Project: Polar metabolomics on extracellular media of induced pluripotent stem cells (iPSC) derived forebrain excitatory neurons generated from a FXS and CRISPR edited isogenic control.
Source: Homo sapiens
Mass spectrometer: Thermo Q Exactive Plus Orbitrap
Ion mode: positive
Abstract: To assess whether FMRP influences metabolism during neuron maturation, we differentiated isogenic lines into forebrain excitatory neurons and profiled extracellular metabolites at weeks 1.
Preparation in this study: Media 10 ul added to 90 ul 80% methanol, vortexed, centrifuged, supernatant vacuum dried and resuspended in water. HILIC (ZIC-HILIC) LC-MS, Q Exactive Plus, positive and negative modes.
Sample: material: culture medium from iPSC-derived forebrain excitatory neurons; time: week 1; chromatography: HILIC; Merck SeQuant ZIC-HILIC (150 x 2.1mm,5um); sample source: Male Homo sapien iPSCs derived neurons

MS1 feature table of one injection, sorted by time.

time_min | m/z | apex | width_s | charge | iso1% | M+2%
7.41 | 154.123 | 5.0e4 | 39 | - | - | -
7.41 | 163.075 | 4.8e4 | 12 | - | - | -
7.41 | 171.138 | 4.7e4 | 17 | - | - | -
7.41 | 179.118 | 4.7e4 | 13 | - | - | -
7.41 | 201.160 | 4.7e4 | 43 | - | - | -
7.41 | 105.070 | 4.2e4 | 32 | - | - | -
7.41 | 183.113 | 4.1e4 | 38 | - | - | -
7.41 | 109.101 | 3.9e4 | 28 | - | - | -
7.43 | 204.066 | 5.1e4 | 19 | - | - | -
7.43 | 168.113 | 4.4e4 | 36 | - | - | -
7.43 | 75.056 | 3.7e4 | 30 | - | - | -
7.45 | 199.083 | 2.5e5 | 12 | - | - | -
7.45 | 141.066 | 9.8e4 | 107 | - | - | -
7.45 | 284.197 | 7.8e4 | 19 | - | - | -
7.45 | 416.373 | 5.1e4 | 19 | - | - | -
7.45 | 142.123 | 5.1e4 | 38 | - | - | -
7.45 | 137.059 | 3.5e4 | 23 | - | - | -
7.48 | 98.072 | 4.3e5 | 29 | - | - | -
7.48 | 255.101 | 3.1e5 | 12 | - | - | -
7.48 | 124.087 | 2.9e5 | 81 | - | - | -
7.48 | 80.948 | 2.2e5 | 23 | - | - | -
7.48 | 222.112 | 1.1e5 | 40 | - | - | -
7.48 | 161.096 | 9.6e4 | 90 | - | - | -
7.48 | 172.060 | 7.6e4 | 19 | - | - | -
7.48 | 146.060 | 7.1e4 | 49 | - | - | -
7.48 | 131.082 | 4.4e4 | 43 | - | - | -
7.48 | 198.965 | 3.6e4 | 9 | - | - | -
7.48 | 200.165 | 3.3e4 | 15 | - | - | -
7.48 | 217.894 | 2.7e4 | 9 | - | - | -
7.50 | 144.102 | 2.0e5 | 48 | - | - | -
7.50 | 85.077 | 1.2e5 | 55 | - | - | -
7.50 | 170.064 | 5.9e4 | 25 | - | - | -
7.50 | 188.129 | 5.1e4 | 25 | - | - | -
7.50 | 231.874 | 4.3e4 | 19 | - | - | -
7.50 | 254.175 | 4.0e4 | 45 | - | - | -
7.50 | 156.102 | 3.7e4 | 33 | - | - | -
7.50 | 203.184 | 3.6e4 | 29 | - | - | -
7.50 | 180.113 | 3.4e4 | 15 | - | - | -
7.50 | 150.027 | 3.2e4 | 16 | - | - | -
7.50 | 237.164 | 2.9e4 | 25 | - | - | -
